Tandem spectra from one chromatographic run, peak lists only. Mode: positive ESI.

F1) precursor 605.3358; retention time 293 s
145.1038 , 10; 159.1219 , 5; 172.1249 , 3; 173.1330 , 3; 184.0708 , 4; 187.0744 , 3; 199.1474 , 5; 213.1656 , 5; 214.1659 , 5; 227.1738 , 7; 253.1949 , 8; 255.2056 , 6; 355.2661 , 7; 377.2679 , 6; 381.3221 , 9; 391.2391 , 3; 471.3470 , 100; 472.3509 , 39; 473.3450 , 6; 489.3582 , 23; 490.3639 , 7; 603.2646 , 3

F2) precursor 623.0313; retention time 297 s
289.9426 , 5; 331.9534 , 9; 351.9595 , 6; 393.9695 , 17; 395.9668 , 4; 413.9774 , 13; 415.9714 , 13; 455.9866 , 18; 457.9840 , 7; 475.9933 , 21; 477.9883 , 35; 478.9869 , 4; 540.0058 , 98; 541.0081 , 12; 558.0153 , 31; 623.0314 , 100

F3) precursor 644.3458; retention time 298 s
126.0210 , 25; 129.0549 , 5; 159.1163 , 10; 199.1466 , 13; 201.1626 , 5; 208.0635 , 27; 209.1318 , 22; 213.1632 , 12; 225.1626 , 6; 227.1436 , 31; 227.1787 , 7; 228.1478 , 8; 241.1582 , 5; 241.1951 , 8; 248.0951 , 5; 319.2423 , 33; 320.2456 , 8; 337.2525 , 76; 338.2537 , 24; 462.2664 , 100; 463.2693 , 30; 464.2722 , 9

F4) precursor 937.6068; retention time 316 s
147.1173 , 5; 184.0732 , 11; 335.2379 , 17; 355.1944 , 8; 365.3199 , 12; 366.3243 , 6; 367.2606 , 34; 368.2662 , 9; 383.3348 , 41; 385.2743 , 10; 401.3435 , 23; 402.3436 , 7; 403.2851 , 26; 404.2801 , 6; 443.2784 , 7; 459.3398 , 6; 462.2708 , 8; 463.2890 , 58; 464.2871 , 14; 481.2984 , 100; 482.2988 , 29; 483.2979 , 5

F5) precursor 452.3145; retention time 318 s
104.1088 , 28; 110.1000 , 5; 137.0438 , 5; 141.0643 , 14; 159.1186 , 5; 184.0732 , 100; 225.1252 , 7; 229.0903 , 5; 254.2056 , 7; 271.2148 , 9; 289.1442 , 7; 297.1329 , 5; 307.2532 , 5; 381.2780 , 6; 382.2868 , 6; 399.2858 , 6; 418.2885 , 6; 422.2666 , 5; 432.3471 , 5; 450.2504 , 7; 450.3036 , 8; 452.3131 , 25

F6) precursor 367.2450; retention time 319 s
100.0464 , 4; 105.0685 , 4; 107.0876 , 4; 119.0799 , 4; 121.0604 , 4; 124.9992 , 4; 131.0871 , 4; 133.0997 , 4; 151.0761 , 4; 157.1010 , 7; 159.1207 , 4; 173.0953 , 5; 183.1189 , 4; 185.1329 , 5; 228.1896 , 4; 241.1838 , 4; 275.0916 , 5; 335.1787 , 4; 349.2290 , 5; 365.1929 , 11; 365.2269 , 43; 367.2425 , 100

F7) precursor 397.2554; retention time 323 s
119.0888 , 12; 125.0948 , 4; 125.9895 , 4; 139.0336 , 5; 155.0866 , 5; 157.0946 , 7; 178.0876 , 5; 184.9834 , 5; 211.1487 , 7; 229.0830 , 4; 255.1654 , 4; 305.2209 , 6; 307.1526 , 7; 307.2430 , 5; 337.2404 , 5; 354.1091 , 4; 363.2491 , 5; 365.2271 , 5; 380.2546 , 6; 395.1878 , 6; 395.2358 , 4; 397.2558 , 100

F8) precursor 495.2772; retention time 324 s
105.0706 , 9; 173.0940 , 8; 174.0987 , 9; 183.1186 , 8; 184.0730 , 100; 185.0757 , 10; 197.1315 , 9; 199.1438 , 8; 209.1376 , 8; 210.1445 , 10; 211.1468 , 19; 213.1669 , 11; 227.1477 , 11; 237.1654 , 7; 249.1609 , 9; 339.2700 , 20; 379.2932 , 14; 397.3083 , 24; 419.2160 , 11; 477.2708 , 9; 492.2839 , 8; 493.2720 , 9

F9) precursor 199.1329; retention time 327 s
143.0717 , 31; 165.0659 , 7; 170.0956 , 100; 171.1060 , 92; 172.1065 , 14

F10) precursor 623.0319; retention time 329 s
269.9370 , 4; 289.9421 , 8; 291.9396 , 4; 329.9575 , 4; 331.9539 , 9; 333.9485 , 4; 351.9597 , 9; 353.9554 , 5; 373.9637 , 5; 393.9709 , 22; 395.9648 , 5; 413.9773 , 15; 415.9724 , 12; 455.9879 , 20; 457.9840 , 6; 475.9927 , 24; 477.9895 , 40; 478.9909 , 5; 540.0063 , 100; 541.0098 , 11; 558.0152 , 31; 623.0314 , 100

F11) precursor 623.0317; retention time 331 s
289.9422 , 6; 331.9529 , 11; 349.9657 , 4; 351.9606 , 8; 353.9530 , 4; 373.9645 , 4; 393.9702 , 23; 395.9660 , 5; 413.9767 , 16; 415.9735 , 14; 455.9876 , 21; 457.9828 , 7; 475.9936 , 23; 477.9892 , 38; 478.9897 , 5; 540.0063 , 100; 541.0093 , 11; 558.0162 , 32; 559.0189 , 4; 623.0311 , 98

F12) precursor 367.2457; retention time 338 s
119.0847 , 28; 133.1004 , 7; 135.1152 , 11; 145.1019 , 8; 147.1179 , 9; 153.0916 , 8; 157.0315 , 6; 157.0986 , 8; 167.0769 , 6; 173.1339 , 8; 175.1457 , 15; 184.0736 , 19; 189.1356 , 8; 201.1617 , 7; 209.1283 , 7; 211.1452 , 9; 224.1393 , 6; 241.1834 , 6; 316.1968 , 6; 325.1493 , 18; 365.2292 , 11; 367.2451 , 100

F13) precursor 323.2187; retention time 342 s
95.0879 , 4; 97.1012 , 4; 113.0955 , 5; 124.0735 , 5; 137.0583 , 6; 147.1153 , 4; 149.1295 , 4; 150.0894 , 5; 159.1141 , 4; 179.1082 , 7; 179.1430 , 4; 213.1790 , 5; 229.0850 , 4; 279.2434 , 4; 290.1762 , 5; 304.2300 , 4; 323.2191 , 100

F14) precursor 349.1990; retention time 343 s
120.0817 , 6; 126.0227 , 6; 144.0872 , 5; 173.1327 , 5; 178.1344 , 5; 184.0745 , 10; 188.0052 , 7; 195.1183 , 5; 205.1287 , 5; 208.0637 , 7; 211.0405 , 5; 220.9743 , 6; 225.0322 , 5; 227.1340 , 6; 257.0147 , 5; 265.2145 , 5; 291.1118 , 5; 318.2005 , 5; 347.2159 , 6; 349.1976 , 100

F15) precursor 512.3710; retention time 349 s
104.1078 , 78; 125.0004 , 17; 151.0350 , 3; 151.1136 , 3; 181.0249 , 10; 184.0724 , 100; 185.0755 , 10; 196.0685 , 3; 233.1174 , 3; 235.1272 , 5; 236.1402 , 3; 240.1009 , 6; 259.0473 , 4; 267.1544 , 11; 269.1608 , 3; 278.0957 , 3; 313.2696 , 5; 314.2769 , 3; 478.3263 , 4; 479.3357 , 4; 480.3428 , 3; 512.3683 , 35

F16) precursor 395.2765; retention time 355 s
123.0427 , 4; 146.0949 , 3; 171.1290 , 3; 184.0733 , 4; 187.0085 , 3; 187.1114 , 3; 211.1231 , 3; 218.1603 , 3; 237.1119 , 2; 237.1742 , 2; 271.2036 , 3; 277.1939 , 2; 291.1711 , 2; 304.1980 , 3; 307.2242 , 3; 347.1824 , 11; 348.1885 , 3; 375.2131 , 6; 376.2170 , 3; 379.3081 , 4; 393.2250 , 100; 395.2747 , 74

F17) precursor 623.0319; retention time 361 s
184.0740 , 8; 269.9346 , 4; 289.9449 , 6; 290.9285 , 4; 291.9388 , 5; 329.9584 , 4; 331.9538 , 13; 333.9496 , 5; 351.9613 , 9; 373.9650 , 4; 393.9695 , 24; 395.9693 , 4; 413.9769 , 15; 415.9707 , 14; 455.9876 , 17; 457.9822 , 6; 475.9937 , 24; 477.9898 , 39; 540.0057 , 97; 541.0105 , 9; 558.0156 , 37; 623.0319 , 100

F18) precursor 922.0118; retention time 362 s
106.0886 , 2; 184.0719 , 16; 192.1193 , 2; 209.0668 , 2; 293.1130 , 1; 337.2625 , 2; 413.2921 , 2; 425.2833 , 2; 445.2721 , 2; 450.2174 , 1; 459.2510 , 2; 462.2631 , 2; 481.3172 , 2; 483.3732 , 2; 485.2615 , 2; 494.3395 , 2; 505.3454 , 1; 542.2340 , 1; 789.9911 , 2; 861.6212 , 2; 919.4579 , 1; 922.0137 , 100

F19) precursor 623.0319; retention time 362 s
184.0727 , 10; 287.9469 , 5; 289.9442 , 6; 290.9276 , 5; 329.9599 , 4; 331.9541 , 9; 333.9496 , 5; 351.9599 , 11; 393.9708 , 19; 395.9680 , 4; 413.9769 , 13; 415.9721 , 16; 455.9860 , 17; 457.9829 , 6; 475.9924 , 20; 477.9890 , 36; 478.9867 , 4; 540.0064 , 100; 541.0118 , 12; 558.0170 , 34; 559.0158 , 5; 623.0314 , 89

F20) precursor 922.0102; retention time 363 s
104.1127 , 2; 113.0222 , 2; 151.1132 , 2; 184.0734 , 14; 208.0901 , 2; 213.1627 , 2; 270.1171 , 2; 270.2093 , 2; 293.2408 , 2; 320.2606 , 2; 373.1992 , 2; 382.6898 , 2; 420.1883 , 2; 462.2651 , 2; 482.3543 , 2; 485.2559 , 2; 550.3253 , 2; 677.9746 , 2; 857.4205 , 2; 902.5243 , 2; 919.4456 , 2; 922.0091 , 100

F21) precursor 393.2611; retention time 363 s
117.0748 , 5; 128.0623 , 6; 133.1010 , 8; 148.0925 , 5; 149.9949 , 5; 165.0583 , 5; 167.0705 , 5; 173.1321 , 6; 184.0732 , 7; 189.0798 , 5; 191.0906 , 5; 191.1808 , 5; 197.1292 , 5; 203.1271 , 7; 205.1948 , 5; 232.1143 , 4; 249.1850 , 5; 296.2007 , 5; 333.1598 , 5; 346.2448 , 7; 391.2599 , 5; 393.2610 , 100

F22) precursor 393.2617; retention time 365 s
135.1146 , 4; 137.1040 , 3; 149.0219 , 5; 166.1231 , 3; 167.0425 , 3; 175.1442 , 4; 184.0711 , 6; 196.1111 , 3; 208.9897 , 3; 211.1446 , 4; 237.1723 , 3; 253.1958 , 6; 272.1664 , 4; 277.2127 , 3; 290.2100 , 3; 299.1472 , 3; 299.2148 , 4; 315.2297 , 3; 329.2540 , 3; 378.2249 , 3; 391.2448 , 5; 393.2595 , 100

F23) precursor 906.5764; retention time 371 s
165.1625 , 6; 173.0616 , 6; 184.0724 , 49; 209.1304 , 8; 227.1469 , 8; 319.2339 , 8; 321.2500 , 8; 335.2284 , 7; 337.2058 , 7; 337.2520 , 38; 338.2534 , 17; 355.2585 , 18; 441.3132 , 7; 460.2499 , 7; 462.2690 , 100; 463.2711 , 31; 464.2734 , 6; 480.2826 , 8; 502.2871 , 6; 816.5205 , 7; 834.5222 , 7; 835.5285 , 9

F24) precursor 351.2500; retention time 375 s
95.0831 , 3; 110.9589 , 3; 114.0667 , 5; 121.0989 , 6; 131.0842 , 3; 143.1051 , 4; 161.1334 , 4; 175.1461 , 4; 178.1253 , 5; 180.0983 , 4; 184.0732 , 21; 194.1132 , 4; 207.1306 , 4; 217.1665 , 4; 245.1115 , 4; 259.1904 , 3; 264.2664 , 10; 292.2150 , 4; 295.2662 , 4; 319.2238 , 3; 324.2743 , 3; 351.2506 , 100

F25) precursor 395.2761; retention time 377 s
107.0878 , 5; 119.0898 , 8; 131.0857 , 7; 135.1162 , 4; 150.0922 , 4; 184.0716 , 6; 186.0783 , 4; 221.1545 , 5; 222.1959 , 4; 245.2265 , 4; 259.1699 , 4; 264.2622 , 4; 280.2523 , 4; 281.1105 , 4; 283.2438 , 4; 290.2151 , 6; 316.2794 , 4; 393.2597 , 42; 393.3823 , 4; 395.2769 , 100

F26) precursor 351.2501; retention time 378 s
95.0876 , 5; 97.0714 , 2; 121.0979 , 1; 135.1143 , 1; 148.1280 , 1; 157.1011 , 2; 162.0887 , 2; 183.1152 , 2; 184.0750 , 12; 190.1252 , 1; 202.1209 , 1; 204.1014 , 2; 222.1541 , 1; 228.0356 , 1; 262.1258 , 2; 264.2674 , 6; 265.2686 , 1; 298.1267 , 1; 319.2310 , 2; 335.1945 , 2; 349.2373 , 2; 351.2500 , 100

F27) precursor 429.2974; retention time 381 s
135.1175 , 5; 138.0983 , 5; 141.0925 , 8; 145.1015 , 6; 148.1210 , 6; 149.1337 , 5; 163.1432 , 4; 184.0722 , 12; 209.0185 , 4; 209.1340 , 5; 215.1778 , 7; 221.1669 , 4; 267.1770 , 5; 324.3260 , 100; 325.3278 , 32; 326.3313 , 6; 369.1966 , 4; 371.2924 , 5; 393.2635 , 4; 427.2236 , 5; 427.3235 , 4; 429.2961 , 62

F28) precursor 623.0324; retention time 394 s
184.0725 , 4; 289.9430 , 7; 329.9574 , 4; 331.9552 , 10; 351.9620 , 6; 353.9570 , 4; 393.9696 , 21; 413.9757 , 14; 415.9717 , 13; 455.9862 , 19; 457.9831 , 6; 475.9928 , 22; 477.9882 , 35; 478.9893 , 5; 540.0066 , 100; 541.0085 , 11; 558.0162 , 33; 559.0199 , 4; 623.0316 , 95

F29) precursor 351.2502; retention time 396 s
98.9886 , 5; 109.1019 , 5; 117.0671 , 5; 125.0006 , 7; 163.1508 , 6; 180.9047 , 6; 184.0736 , 100; 185.0773 , 9; 228.1131 , 5; 256.2646 , 5; 264.2678 , 50; 265.2715 , 13; 274.2266 , 5; 276.2003 , 5; 290.2108 , 6; 311.1796 , 6; 349.2336 , 18; 351.2505 , 30

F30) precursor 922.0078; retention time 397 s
104.1063 , 4; 137.0494 , 2; 184.0728 , 16; 185.0767 , 2; 209.1155 , 2; 222.0780 , 2; 248.0946 , 2; 319.2414 , 2; 337.2422 , 3; 337.2737 , 2; 444.2364 , 2; 454.2840 , 2; 462.2637 , 3; 463.2559 , 2; 478.2791 , 2; 505.3608 , 2; 532.3722 , 2; 548.3015 , 2; 677.9741 , 2; 789.9986 , 3; 918.5594 , 2; 922.0129 , 100

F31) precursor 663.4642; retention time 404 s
150.0638 , 1; 184.0725 , 15; 289.2130 , 1; 305.2111 , 1; 317.2155 , 1; 337.2374 , 1; 349.2353 , 1; 351.2485 , 1; 367.2865 , 2; 379.2899 , 1; 660.5217 , 1; 661.3536 , 1; 661.4025 , 1; 661.5256 , 1; 663.4653 , 100

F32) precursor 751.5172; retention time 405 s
126.0223 , 7; 151.1109 , 4; 184.0742 , 27; 227.1350 , 4; 313.2734 , 4; 335.2342 , 4; 337.2524 , 10; 338.2580 , 13; 351.2439 , 7; 367.2863 , 8; 393.2621 , 6; 395.2375 , 9; 395.2719 , 9; 396.2338 , 4; 411.1867 , 4; 462.2656 , 16; 463.2705 , 5; 464.2704 , 6; 748.4514 , 5; 749.4832 , 8; 749.5461 , 5; 751.5202 , 100

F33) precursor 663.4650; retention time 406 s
177.1135 , 1; 184.0751 , 12; 185.0806 , 2; 307.2227 , 5; 308.2293 , 2; 313.2677 , 1; 335.2340 , 1; 339.2487 , 1; 343.1960 , 1; 345.2050 , 2; 347.2212 , 1; 349.2428 , 2; 351.2426 , 1; 361.1969 , 1; 379.2841 , 2; 533.3046 , 1; 559.2198 , 1; 660.4061 , 1; 660.5231 , 1; 661.3892 , 2; 661.4611 , 1; 663.4657 , 100

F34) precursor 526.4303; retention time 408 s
104.1096 , 9; 133.0858 , 100; 134.0922 , 7; 138.0579 , 4; 151.0813 , 6; 177.1125 , 41; 184.0748 , 33; 185.0804 , 7; 195.1207 , 9; 221.1401 , 11; 239.1532 , 11; 249.1842 , 5; 283.1758 , 13; 290.2360 , 5; 319.1074 , 14; 327.2029 , 65; 328.2038 , 12; 375.1720 , 34; 376.1671 , 7; 431.2385 , 6; 523.3212 , 8; 524.3218 , 5

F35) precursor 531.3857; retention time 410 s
107.0848 , 3; 109.1033 , 2; 121.0674 , 3; 133.1018 , 4; 177.1279 , 3; 184.0736 , 10; 185.1321 , 3; 187.1049 , 2; 197.0792 , 3; 205.1075 , 3; 211.1586 , 2; 216.1366 , 2; 229.1021 , 3; 231.1156 , 2; 282.2441 , 3; 355.0041 , 2; 376.1817 , 2; 421.2294 , 3; 514.3334 , 2; 528.3691 , 3; 529.3409 , 3; 531.3863 , 100

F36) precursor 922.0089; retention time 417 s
126.0199 , 2; 136.0390 , 2; 168.1050 , 2; 184.0729 , 11; 185.0732 , 3; 186.0988 , 2; 323.1938 , 2; 337.2658 , 2; 423.2957 , 2; 463.2603 , 2; 463.3026 , 2; 464.2824 , 4; 466.3236 , 2; 481.3117 , 2; 512.3133 , 2; 623.2876 , 2; 781.4109 , 2; 790.9908 , 2; 893.4692 , 3; 919.5729 , 2; 919.6321 , 2; 922.0052 , 100

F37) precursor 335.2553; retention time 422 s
95.0869 , 11; 105.0736 , 5; 107.0871 , 13; 109.1002 , 8; 131.0842 , 5; 133.1021 , 6; 147.1154 , 14; 149.1353 , 5; 151.1098 , 5; 161.1395 , 9; 165.1282 , 12; 168.0575 , 7; 172.0957 , 7; 177.1287 , 7; 184.0718 , 11; 188.1340 , 7; 220.8884 , 5; 233.2027 , 7; 328.1351 , 5; 333.2394 , 14; 335.2560 , 100

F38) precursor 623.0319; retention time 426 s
184.0728 , 4; 289.9432 , 5; 290.9252 , 4; 331.9537 , 11; 351.9606 , 8; 393.9699 , 19; 413.9762 , 10; 415.9706 , 12; 455.9862 , 18; 457.9847 , 5; 475.9923 , 18; 477.9889 , 33; 478.9908 , 4; 540.0056 , 93; 541.0093 , 12; 558.0157 , 31; 623.0315 , 100

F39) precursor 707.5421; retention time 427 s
184.0734 , 45; 185.0771 , 6; 365.2660 , 100; 366.2695 , 20; 367.2746 , 3; 369.2977 , 4

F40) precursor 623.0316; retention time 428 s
287.9454 , 4; 289.9437 , 6; 311.9474 , 4; 325.2722 , 5; 331.9529 , 10; 333.9522 , 4; 351.9599 , 8; 353.9541 , 4; 393.9697 , 17; 413.9768 , 15; 415.9720 , 15; 455.9876 , 19; 457.9835 , 7; 475.9935 , 24; 477.9882 , 36; 540.0060 , 100; 541.0114 , 11; 558.0184 , 33; 559.0241 , 5; 620.4879 , 4; 623.0316 , 94

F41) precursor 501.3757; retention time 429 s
111.0433 , 6; 111.0763 , 5; 111.1218 , 5; 119.0874 , 6; 121.1027 , 5; 135.0863 , 5; 149.1016 , 6; 153.0556 , 6; 171.0675 , 8; 171.1193 , 5; 176.1209 , 5; 184.0722 , 13; 191.1411 , 5; 213.1679 , 6; 227.1440 , 6; 245.1094 , 11; 264.2690 , 10; 288.1295 , 5; 313.2783 , 8; 314.2745 , 5; 498.3345 , 7; 501.3747 , 100

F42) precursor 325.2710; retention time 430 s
95.0880 , 5; 105.0715 , 5; 108.0875 , 5; 112.0821 , 6; 124.1106 , 5; 135.1170 , 10; 152.0671 , 5; 152.1104 , 7; 160.1167 , 8; 166.1199 , 6; 166.1655 , 5; 171.1750 , 5; 175.1533 , 5; 184.9932 , 5; 193.1586 , 5; 233.0300 , 7; 252.0963 , 5; 257.9333 , 5; 279.2447 , 6; 325.2708 , 100

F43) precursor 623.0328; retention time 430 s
269.9376 , 4; 289.9439 , 6; 291.9388 , 4; 325.2723 , 6; 329.9576 , 4; 331.9538 , 10; 351.9594 , 7; 373.9658 , 4; 393.9709 , 18; 395.9701 , 4; 413.9753 , 13; 415.9743 , 14; 455.9861 , 16; 457.9830 , 7; 475.9937 , 21; 477.9886 , 32; 478.9904 , 5; 540.0059 , 97; 541.0089 , 12; 558.0164 , 31; 620.4890 , 5; 623.0313 , 100

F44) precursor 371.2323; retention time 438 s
105.0697 , 6; 108.0827 , 4; 109.1029 , 7; 121.1022 , 5; 123.0815 , 8; 135.1140 , 4; 147.1153 , 5; 159.1169 , 5; 184.0740 , 8; 191.1801 , 4; 268.2592 , 4; 273.1931 , 5; 277.2520 , 5; 283.2654 , 4; 287.2395 , 5; 311.2931 , 24; 335.2532 , 100; 336.2567 , 17; 337.2681 , 4; 368.4253 , 5; 369.2906 , 7; 369.4247 , 5

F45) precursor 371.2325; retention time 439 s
95.0869 , 9; 97.1004 , 5; 107.0862 , 3; 109.1019 , 4; 123.0790 , 4; 123.1169 , 4; 135.1170 , 5; 145.1013 , 4; 147.1137 , 4; 149.1327 , 4; 169.1239 , 4; 171.1392 , 3; 179.1478 , 5; 184.0702 , 7; 223.1720 , 3; 305.2426 , 5; 311.2906 , 21; 312.3017 , 4; 335.2549 , 100; 336.2585 , 18; 369.2950 , 4; 369.4321 , 6

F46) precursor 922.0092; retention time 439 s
127.0403 , 2; 152.0567 , 2; 155.0146 , 2; 160.1196 , 2; 168.0683 , 2; 169.0476 , 3; 184.0737 , 12; 216.9189 , 2; 225.1016 , 3; 297.0824 , 2; 337.2462 , 2; 418.1789 , 2; 462.2704 , 3; 463.3082 , 2; 467.2929 , 14; 468.2978 , 4; 477.3203 , 3; 479.3003 , 10; 480.2952 , 3; 509.3452 , 2; 919.5392 , 2; 922.0069 , 100

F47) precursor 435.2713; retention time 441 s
109.0665 , 6; 119.0918 , 5; 145.0823 , 6; 146.9790 , 4; 153.0976 , 6; 154.9394 , 4; 157.1047 , 6; 161.1336 , 10; 169.0470 , 100; 170.0512 , 5; 171.0461 , 4; 175.0766 , 5; 181.9550 , 5; 182.9576 , 4; 184.0743 , 6; 189.1040 , 5; 251.9995 , 5; 289.2180 , 12; 302.2141 , 4; 416.2726 , 5; 433.2830 , 9; 435.2754 , 11

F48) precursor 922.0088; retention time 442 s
148.0080 , 2; 184.0729 , 12; 185.0754 , 2; 331.2609 , 2; 335.2589 , 3; 337.2486 , 2; 348.2609 , 2; 442.2961 , 2; 460.2466 , 2; 462.2679 , 3; 464.3002 , 2; 495.3320 , 8; 507.3296 , 2; 543.2640 , 2; 551.3529 , 2; 551.3904 , 2; 565.9708 , 2; 567.3024 , 3; 591.3942 , 2; 790.0005 , 2; 919.4475 , 2; 922.0102 , 100

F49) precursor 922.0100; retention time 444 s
184.0715 , 11; 185.0765 , 2; 195.1410 , 2; 262.2302 , 2; 265.1783 , 2; 337.2658 , 3; 339.2888 , 2; 453.3158 , 2; 462.2522 , 2; 467.2933 , 2; 505.3252 , 2; 537.2889 , 2; 565.3706 , 2; 569.2245 , 3; 611.4275 , 2; 665.2418 , 2; 676.4294 , 2; 745.4611 , 2; 789.9987 , 3; 919.5981 , 2; 920.4824 , 2; 922.0117 , 100

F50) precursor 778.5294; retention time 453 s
184.0737 , 100; 185.0693 , 7; 208.0625 , 8; 209.1301 , 9; 213.1664 , 4; 227.1431 , 10; 227.1772 , 6; 250.1783 , 5; 319.2415 , 10; 337.2513 , 58; 338.2577 , 10; 339.2870 , 4; 381.2980 , 5; 390.2984 , 6; 391.2805 , 5; 393.2960 , 42; 394.3033 , 13; 462.2663 , 86; 463.2700 , 24; 464.2779 , 9; 776.4747 , 8; 778.5328 , 6

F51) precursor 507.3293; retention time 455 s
104.1075 , 4; 109.1037 , 6; 125.0063 , 4; 135.1145 , 5; 138.0181 , 4; 184.0699 , 6; 194.0860 , 5; 197.0754 , 9; 211.0608 , 19; 225.0701 , 4; 239.0872 , 6; 239.1283 , 4; 253.1056 , 6; 259.1696 , 4; 297.2477 , 4; 312.2615 , 4; 441.8365 , 4; 447.3659 , 5; 475.4543 , 5; 505.3074 , 4; 505.3478 , 7; 507.3318 , 100

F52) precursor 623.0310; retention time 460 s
287.9482 , 4; 289.9420 , 6; 331.9526 , 9; 333.9478 , 5; 351.9591 , 8; 353.9559 , 4; 373.9662 , 4; 393.9704 , 20; 395.9646 , 4; 413.9735 , 15; 415.9719 , 14; 455.9873 , 19; 457.9822 , 6; 475.9935 , 22; 477.9876 , 40; 540.0057 , 97; 541.0101 , 11; 558.0151 , 28; 623.0315 , 100

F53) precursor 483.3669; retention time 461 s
104.1082 , 3; 109.0668 , 4; 109.1048 , 6; 125.0022 , 3; 125.0936 , 5; 139.1174 , 4; 143.0870 , 6; 169.0478 , 8; 170.0505 , 4; 175.1165 , 4; 184.0770 , 16; 189.1172 , 6; 199.0977 , 4; 199.1624 , 3; 217.1532 , 5; 313.2751 , 10; 314.2723 , 4; 423.2928 , 4; 449.3160 , 4; 450.3931 , 4; 480.3366 , 6; 481.3122 , 100

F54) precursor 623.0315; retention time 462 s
269.9363 , 4; 289.9461 , 5; 291.9384 , 5; 329.9596 , 4; 331.9523 , 12; 351.9605 , 6; 353.9575 , 4; 373.9638 , 4; 393.9707 , 21; 395.9691 , 4; 413.9774 , 15; 415.9728 , 12; 455.9878 , 18; 457.9815 , 5; 475.9949 , 19; 477.9891 , 38; 478.9804 , 5; 540.0059 , 100; 541.0056 , 12; 558.0174 , 32; 559.0167 , 4; 623.0322 , 96

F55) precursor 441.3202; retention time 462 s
95.0875 , 9; 98.9867 , 4; 101.0601 , 100; 102.0652 , 16; 109.0999 , 14; 123.1161 , 5; 124.1203 , 5; 129.0538 , 38; 130.0579 , 7; 131.0605 , 4; 137.1349 , 4; 171.0712 , 3; 184.0717 , 12; 189.1579 , 3; 239.2377 , 8; 270.2225 , 3; 282.2917 , 3; 367.2826 , 8; 368.2849 , 4; 401.2870 , 4; 405.2921 , 7; 441.3244 , 32

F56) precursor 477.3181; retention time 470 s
148.1231 , 6; 161.1283 , 5; 184.0731 , 6; 197.0779 , 25; 210.1335 , 6; 211.0934 , 100; 219.0965 , 7; 223.1268 , 5; 237.1058 , 5; 238.0987 , 5; 289.2083 , 8; 308.2158 , 5; 317.2181 , 5; 337.2395 , 5; 381.3136 , 5; 475.3319 , 17

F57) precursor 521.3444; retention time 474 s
97.0641 , 3; 135.0790 , 3; 136.0836 , 3; 137.0976 , 5; 163.1279 , 3; 163.1627 , 3; 177.1690 , 5; 183.0585 , 5; 184.0764 , 13; 203.0155 , 3; 209.1213 , 3; 253.1377 , 3; 258.1093 , 4; 270.3187 , 3; 277.1192 , 3; 335.1606 , 3; 339.2921 , 6; 363.2853 , 3; 504.3566 , 3; 519.3140 , 4; 519.3630 , 23; 521.3438 , 100

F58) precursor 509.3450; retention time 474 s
104.1088 , 2; 105.0708 , 4; 107.0870 , 2; 135.1163 , 2; 177.0544 , 2; 184.0728 , 6; 197.0790 , 41; 200.1427 , 7; 225.1197 , 2; 231.1252 , 4; 239.2370 , 2; 247.2374 , 2; 256.2672 , 2; 264.2645 , 3; 283.2616 , 6; 313.2745 , 9; 314.2762 , 4; 335.2463 , 4; 389.2330 , 2; 507.3287 , 4; 507.3682 , 8; 509.3444 , 100

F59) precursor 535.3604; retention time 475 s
138.0535 , 8; 148.0078 , 11; 151.0395 , 7; 152.0423 , 6; 181.1277 , 6; 183.0618 , 8; 195.0598 , 8; 195.1022 , 6; 206.0721 , 7; 236.2352 , 6; 238.0704 , 6; 241.1051 , 7; 264.2659 , 8; 267.1189 , 7; 282.2771 , 18; 283.2933 , 6; 306.2427 , 7; 312.2530 , 7; 337.2712 , 7; 400.2931 , 6; 533.3800 , 21; 535.3585 , 100

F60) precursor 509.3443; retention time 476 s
111.0820 , 1; 135.1162 , 1; 177.0974 , 1; 184.0758 , 2; 195.0996 , 1; 197.0778 , 11; 198.0791 , 1; 200.1415 , 1; 217.1423 , 1; 225.1127 , 1; 231.1223 , 1; 239.2407 , 1; 251.1216 , 1; 253.1068 , 3; 256.2610 , 1; 283.2628 , 1; 313.2745 , 2; 314.2782 , 1; 335.2504 , 1; 425.3199 , 1; 507.3653 , 1; 509.3448 , 100

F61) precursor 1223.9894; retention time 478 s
423.3228 , 100; 424.3268 , 28; 425.3287 , 4; 441.3336 , 31; 442.3386 , 11; 464.3489 , 3; 823.6551 , 4; 824.6606 , 3

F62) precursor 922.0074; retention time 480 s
95.0907 , 2; 109.0646 , 2; 184.0739 , 18; 212.0973 , 2; 258.1985 , 2; 291.1162 , 2; 313.2638 , 2; 335.2600 , 2; 421.3219 , 3; 462.2596 , 3; 493.3393 , 2; 503.3221 , 2; 523.3658 , 2; 530.2186 , 2; 565.9625 , 2; 569.1791 , 2; 677.9855 , 2; 789.9927 , 2; 903.4767 , 2; 918.6378 , 2; 919.6471 , 2; 922.0124 , 100

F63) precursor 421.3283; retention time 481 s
95.0544 , 2; 95.0891 , 3; 126.0940 , 2; 180.0615 , 2; 184.0755 , 10; 184.9992 , 2; 193.1951 , 3; 291.1701 , 2; 356.1942 , 2; 361.1935 , 2; 361.2871 , 2; 419.2904 , 4; 419.3607 , 3; 421.3268 , 100

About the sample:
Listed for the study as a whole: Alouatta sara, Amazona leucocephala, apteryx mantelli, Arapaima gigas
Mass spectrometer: maXis
Method: Kinetex Polar C18, qTOF maXis, positive mode
Extract: methanol, 6x diluted
Study: FB-IIN-GNPS Bile acids animal extracts 88 pos
MassIVE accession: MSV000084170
